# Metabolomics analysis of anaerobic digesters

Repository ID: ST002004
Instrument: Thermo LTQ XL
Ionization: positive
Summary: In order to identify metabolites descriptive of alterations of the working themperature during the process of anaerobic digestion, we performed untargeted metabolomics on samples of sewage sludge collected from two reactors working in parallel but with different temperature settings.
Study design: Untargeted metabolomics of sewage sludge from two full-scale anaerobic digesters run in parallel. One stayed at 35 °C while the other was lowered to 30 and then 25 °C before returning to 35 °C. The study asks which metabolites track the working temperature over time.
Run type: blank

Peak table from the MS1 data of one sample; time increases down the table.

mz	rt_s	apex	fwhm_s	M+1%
316.320	430	8.8e3	21	-
95.060	430	8.6e3	48	-
300.289	430	7.4e3	27	-
372.347	431	6.1e4	24	-
275.277	431	2.1e4	25	-
325.072	431	1.3e4	25	-
435.250	431	8.7e3	65	-
370.331	433	7.0e4	21	-
166.113	433	8.6e3	19	-
167.964	433	6.3e3	15	-
158.153	434	6.7e3	9	-
512.414	434	6.6e3	14	-
64.015	435	2.4e5	9	-
82.052	435	1.0e4	13	-
526.430	435	6.8e3	17	-
286.101	435	5.8e3	9	-
111.066	435	1.3e4	4	-
153.063	435	5.8e3	15	-
287.116	436	8.7e4	21	14
144.982	436	1.0e4	6	-
196.952	436	5.1e3	8	-
79.989	437	3.5e5	5	2
64.015	437	2.5e5	23	-
326.066	437	9.7e3	25	-
164.117	437	8.8e3	4	-
60.057	437	8.0e3	9	-
194.495	437	7.4e3	43	-
186.221	437	7.0e3	8	-
290.232	437	5.7e3	15	-
214.252	438	8.3e3	14	-
258.278	439	1.5e4	9	-
104.992	439	1.3e4	16	-
95.060	439	5.8e3	11	-
388.253	439	5.6e3	14	-
546.399	439	5.5e3	7	-
230.247	440	2.0e4	8	-
155.087	440	8.7e3	46	-
344.315	440	8.6e3	31	-
378.321	440	8.1e3	15	-
326.305	441	1.2e4	12	-
479.276	441	9.6e3	11	-
79.029	441	5.9e3	12	-
164.107	442	7.0e4	10	-
268.097	442	2.5e4	8	-
286.106	442	1.4e4	19	-
609.175	442	7.4e3	13	-
60.045	442	6.4e3	13	-
286.119	443	2.6e4	7	-
302.268	443	5.9e3	15	-
288.253	444	1.6e4	22	-
468.388	444	6.9e3	14	-
79.989	445	3.2e5	8	-
146.093	445	1.6e4	7	-
268.103	445	1.6e4	43	-
164.119	445	1.5e4	8	-
164.140	445	1.2e4	22	-
286.122	445	1.1e4	12	-
194.117	445	7.0e3	7	-
111.066	445	1.5e4	5	-
164.079	445	1.2e4	17	-
502.372	445	1.2e4	25	-
309.098	445	7.6e3	19	-
100.112	445	5.0e3	6	-
123.091	446	2.8e5	5	-
225.134	447	1.1e4	35	-
150.094	447	8.6e3	36	-
261.130	448	5.6e3	7	-
96.921	449	1.1e4	87	-
81.044	449	8.8e3	47	-
164.095	449	6.9e3	8	-
399.357	450	2.2e4	12	-
105.042	450	1.0e4	61	-
263.178	450	8.6e3	50	-
266.157	450	7.6e3	15	-
130.159	451	3.6e5	10	4
287.116	451	1.1e5	15	-
457.410	451	1.0e4	8	-
346.331	451	8.5e3	20	-
264.217	451	6.6e3	23	-
97.076	451	5.0e3	14	-
165.109	452	2.3e5	37	-
176.139	452	3.8e4	77	-
274.237	452	3.5e4	15	-
81.987	452	1.5e4	29	-
178.125	452	1.4e4	34	-
325.072	452	1.4e4	9	-
609.175	452	9.4e3	15	-
390.357	453	2.0e4	15	36
526.429	453	5.4e3	11	-
163.132	454	5.1e3	11	-
114.091	456	1.2e4	12	-
286.237	456	5.9e3	6	-
50.703	456	5.1e3	23	-
371.326	456	5.0e3	6	-
286.108	457	1.6e4	14	-
391.284	457	1.0e4	56	-
158.153	457	7.6e3	10	-
164.122	457	7.2e3	10	-
232.190	458	1.3e4	14	-
83.060	458	1.1e4	27	-
268.098	458	1.0e4	15	-
378.320	458	6.2e3	14	-
102.067	458	6.1e3	11	-
289.113	459	8.8e3	7	-
262.201	460	1.9e4	21	-
146.980	460	7.2e3	40	-
343.295	460	6.2e3	7	-
193.143	460	6.0e3	21	-
195.122	460	5.0e3	12	-
59.062	461	8.2e3	18	-
64.015	462	2.5e5	11	-
124.095	463	1.5e4	8	-
197.164	463	1.2e4	20	-
56.049	463	5.9e3	5	-
286.254	463	5.5e3	25	-
60.057	464	5.3e3	5	-
164.106	465	4.2e4	5	-
178.125	465	1.6e4	9	-
105.042	465	1.1e4	44	-
114.091	465	1.5e4	34	-
60.044	468	3.5e5	8	-
79.989	468	3.5e5	5	-
165.109	468	2.3e5	12	-
155.154	468	3.3e4	17	-
117.113	468	2.2e4	21	-
104.107	468	9.3e3	38	-
264.217	468	8.2e3	23	-
112.895	469	1.7e4	46	-
286.105	469	1.6e4	23	-
449.217	469	1.1e4	18	-
435.250	469	1.0e4	63	-
102.067	469	5.5e3	10	-
101.073	470	1.9e4	24	-
164.049	471	1.8e4	98	-
325.073	471	1.5e4	12	-
114.892	471	8.3e3	20	-
171.068	471	7.7e3	15	-
261.130	471	6.4e3	18	-
286.122	472	1.3e4	11	-
97.076	472	7.4e3	7	-
269.100	472	5.8e3	10	-
208.990	472	5.7e3	15	-
202.180	473	1.4e4	14	-
242.087	473	1.0e4	71	-
111.091	474	1.9e4	10	-
326.067	474	1.2e4	30	-
158.154	474	7.3e3	15	-
98.975	474	6.0e3	5	-
194.494	474	5.6e3	10	-
146.153	474	5.5e3	7	-
165.106	474	1.4e4	24	-
268.097	476	1.6e4	6	-
81.987	476	1.4e4	35	-
167.110	476	9.2e3	37	-
194.117	476	7.0e3	15	-
310.091	476	6.3e3	5	-
146.099	477	1.2e4	61	-
274.274	477	1.1e4	20	-
455.347	477	9.2e3	76	-
77.071	477	5.8e3	5	-
100.112	478	7.6e3	11	-
199.188	478	5.4e3	10	-
165.109	479	2.4e5	11	-
261.130	479	6.2e3	21	-
166.106	480	1.6e5	69	-
286.120	480	2.1e4	31	-
164.140	480	1.3e4	19	-
164.079	480	1.2e4	10	-
225.134	480	8.7e3	28	-
144.137	480	5.6e3	7	-
398.002	481	9.0e3	10	-
399.999	481	6.0e3	13	-
136.940	482	2.4e4	7	-
178.125	482	1.8e4	28	-
326.067	482	1.2e4	24	-
254.157	482	7.5e3	12	-
164.124	482	7.4e3	28	-
50.703	482	5.1e3	13	-
164.106	483	5.6e4	3	-
146.093	483	1.6e4	7	-
449.216	483	7.4e3	14	-
64.015	484	3.0e5	10	-
178.122	484	2.0e4	22	-
502.373	484	8.8e3	14	-
59.061	486	1.3e4	8	-
124.087	486	7.4e3	5	-
193.142	486	5.3e3	10	-
81.987	487	1.7e4	9	-
56.049	487	6.6e3	5	-
74.096	488	8.7e4	17	-
64.015	489	3.3e5	15	2
165.109	489	1.9e5	20	-
117.113	489	1.8e4	16	-
114.091	489	1.5e4	50	-
95.060	489	1.1e4	14	-
286.102	489	8.7e3	12	-
269.100	489	7.2e3	5	-
124.088	490	9.2e3	11	-
79.029	490	7.4e3	18	-
102.067	490	5.6e3	23	-
